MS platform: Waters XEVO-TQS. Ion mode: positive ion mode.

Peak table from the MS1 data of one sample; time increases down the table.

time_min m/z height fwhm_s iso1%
2.80 223.012 2.7e6 18 -
2.84 199.191 5.4e6 47 -
2.84 87.956 5.1e6 29 -
2.84 325.399 5.0e6 114 -
2.84 88.213 4.5e6 163 -
2.84 114.341 3.4e6 14 -
2.84 158.336 3.4e6 20 -
2.84 118.056 2.6e6 18 -
2.87 327.448 4.3e6 47 -
2.87 281.346 3.7e6 24 -
2.87 311.056 3.6e6 63 -
2.87 295.753 2.6e6 20 -
2.87 149.883 2.2e6 24 -
2.91 280.898 6.0e6 31 -
2.91 87.700 3.9e6 29 -
2.91 311.312 2.7e6 16 -
2.94 219.170 3.4e6 12 -
2.94 293.704 3.0e6 29 -
2.94 222.436 2.7e6 18 -
2.97 371.243 3.5e6 14 -
2.97 113.893 3.1e6 16 -
2.97 194.389 3.0e6 22 -
2.97 194.965 3.0e6 16 -
3.01 293.512 4.5e6 145 -
3.01 223.781 2.7e6 20 -
3.04 182.094 7.7e7 10 -
3.04 182.158 7.2e7 10 -
3.04 182.350 6.9e7 10 -
3.04 182.286 6.3e7 10 -
3.04 181.902 6.2e7 10 -
3.04 181.838 5.7e7 10 -
3.04 181.774 5.5e7 10 -
3.04 182.478 5.3e7 10 -
3.04 181.710 4.7e7 10 -
3.04 182.542 4.3e7 10 -
3.04 181.646 2.8e7 10 -
3.04 182.670 2.1e7 10 -
3.04 182.734 1.4e7 12 -
3.04 182.990 1.1e7 10 -
3.04 183.246 1.1e7 12 -
3.04 183.054 1.0e7 10 -
3.04 181.582 9.9e6 10 -
3.04 183.311 9.6e6 10 -
3.04 182.798 9.2e6 12 -
3.04 183.182 8.3e6 12 -
3.04 183.439 8.2e6 10 -
3.08 181.966 6.7e7 10 -
3.08 182.222 6.6e7 10 -
3.08 182.030 6.3e7 10 -
3.08 182.414 5.9e7 10 -
3.08 182.606 2.5e7 10 -
3.08 183.118 1.1e7 10 -
3.08 183.375 9.4e6 10 -
3.08 182.862 9.4e6 12 -
3.08 182.926 9.0e6 10 -
3.08 183.567 7.3e6 8 -
3.08 183.503 7.0e6 8 -
3.08 148.538 3.3e6 43 -
3.08 179.340 3.0e6 24 -
3.08 114.213 2.9e6 51 -
3.08 128.878 2.5e6 24 -
3.14 130.992 4.7e6 16 -
3.14 194.197 3.1e6 24 -
3.14 224.229 3.0e6 33 -
3.14 128.942 2.7e6 18 -
3.14 150.331 2.5e6 16 -
3.14 193.748 2.4e6 29 -
3.14 171.528 2.4e6 27 -
3.14 283.523 2.1e6 27 -
3.18 219.234 3.2e6 55 -
3.18 218.850 2.6e6 24 -
3.18 293.576 2.4e6 10 -
3.18 149.947 2.3e6 10 -
3.21 148.602 5.3e6 65 -
3.21 311.440 3.2e6 16 -
3.21 281.026 3.1e6 53 -
3.21 224.293 3.0e6 20 -
3.21 144.120 2.9e6 18 -
3.21 239.213 2.7e6 27 -
3.21 117.992 2.7e6 22 -
3.21 292.551 2.6e6 22 -
3.21 194.261 2.6e6 16 -
3.21 181.133 2.2e6 14 -
3.25 194.005 4.1e6 12 -
3.25 194.133 3.7e6 24 -
3.25 88.405 2.6e6 24 -
3.28 73.611 4.0e6 67 -
3.28 160.770 3.3e6 31 -
3.31 218.978 3.8e6 16 -
3.31 171.464 3.0e6 29 -
3.31 148.666 2.8e6 55 -
3.31 310.928 2.8e6 20 -
3.31 311.312 2.6e6 24 -
3.31 194.773 2.3e6 20 -
3.31 370.987 2.2e6 16 -
3.35 311.120 4.0e6 51 -
3.35 177.291 3.7e6 14 -
3.35 292.615 3.2e6 61 -
3.35 195.221 3.2e6 57 -
3.35 114.341 2.0e6 16 -
3.38 150.011 2.7e6 12 -
3.38 181.005 2.6e6 31 -
3.42 239.149 4.7e6 39 -
3.42 113.765 3.5e6 24 -
3.42 238.829 3.3e6 45 -
3.42 326.295 3.2e6 31 -
3.42 113.829 3.1e6 39 -
3.42 198.871 3.1e6 33 -
3.42 198.743 2.7e6 20 -
3.42 193.876 2.5e6 20 -
3.42 310.800 2.5e6 14 -
3.42 293.640 2.1e6 12 -
3.45 129.135 3.9e6 45 -
3.45 167.173 3.0e6 16 -
3.45 283.203 2.9e6 10 -
3.45 239.085 2.8e6 31 -
3.45 117.928 2.8e6 20 -
3.45 343.903 2.7e6 31 -
3.45 166.853 2.6e6 18 -
3.45 329.241 2.6e6 14 -
3.52 131.120 3.7e6 16 -
3.52 199.384 2.7e6 12 -
3.52 150.139 2.5e6 29 -
3.52 296.009 2.4e6 10 -
3.52 158.144 2.2e6 12 -
3.55 226.662 4.2e6 20 -
3.55 371.243 3.4e6 10 -
3.55 170.695 3.4e6 22 -
3.55 280.834 3.3e6 29 -
3.55 150.075 2.6e6 29 -
3.55 194.965 2.4e6 18 -
3.59 283.331 4.1e6 24 -
3.59 238.765 3.6e6 41 -
3.59 158.336 2.8e6 24 -
3.59 370.923 2.5e6 29 -
3.59 178.764 2.0e6 10 -
3.62 219.106 4.0e6 12 -
3.62 178.572 3.9e6 39 -
3.62 238.893 3.5e6 41 -
3.62 148.282 3.5e6 82 -
3.62 195.029 3.2e6 67 -
3.62 217.313 2.4e6 18 -
3.65 198.807 3.9e6 20 -
3.65 278.337 2.9e6 24 -
3.69 227.495 4.1e6 55 -
3.69 161.346 3.2e6 43 -
3.69 195.349 3.2e6 16 -
3.69 113.957 2.8e6 29 -
3.69 195.477 2.4e6 18 -
3.69 251.379 2.1e6 18 -
3.72 327.384 5.7e6 18 -
3.72 327.448 3.8e6 49 -
3.72 177.291 3.6e6 45 -
3.72 170.631 3.4e6 18 -
3.72 221.732 3.3e6 29 -
3.72 158.080 2.7e6 43 -
3.72 118.120 2.6e6 12 -
3.76 130.736 3.5e6 35 -
3.76 114.149 3.4e6 65 -
3.76 238.957 2.9e6 10 -
3.76 223.717 2.7e6 16 -
3.76 325.463 2.5e6 12 -
3.76 194.901 2.4e6 29 -
3.76 224.293 2.4e6 16 -
3.79 131.184 4.5e6 39 -
3.79 177.163 3.7e6 51 -
3.79 177.227 3.4e6 29 -
3.79 221.796 2.9e6 41 -
3.79 251.123 2.8e6 16 -
3.79 128.878 2.8e6 37 -
3.79 223.845 2.6e6 20 -
3.82 181.325 3.0e6 18 -
3.82 176.907 2.4e6 12 -
3.82 344.223 2.3e6 16 -
3.86 170.823 4.3e6 106 -
3.86 223.973 3.2e6 35 -
3.86 166.981 2.6e6 18 -
3.86 217.249 2.3e6 29 -
3.86 371.243 2.2e6 20 -
3.86 343.839 2.0e6 10 -
3.89 222.180 4.3e6 128 -
3.89 158.208 2.8e6 27 -
3.89 238.829 2.5e6 12 -
3.89 296.073 2.5e6 35 -
3.93 131.120 9.2e6 12 -
3.93 198.935 4.3e6 73 -
3.93 194.325 2.8e6 14 -
3.93 311.056 2.8e6 33 -
3.93 180.877 2.8e6 16 -
3.96 199.127 3.4e6 27 -
3.96 179.084 3.2e6 14 -
3.96 295.689 3.1e6 39 -
3.96 199.255 2.5e6 14 -
3.99 114.277 3.5e6 37 -
3.99 160.706 2.7e6 65 -
3.99 322.325 2.7e6 27 -
3.99 178.700 2.4e6 22 -
4.03 177.035 3.8e6 47 -
4.03 118.248 3.0e6 29 -
4.03 150.203 2.4e6 27 -
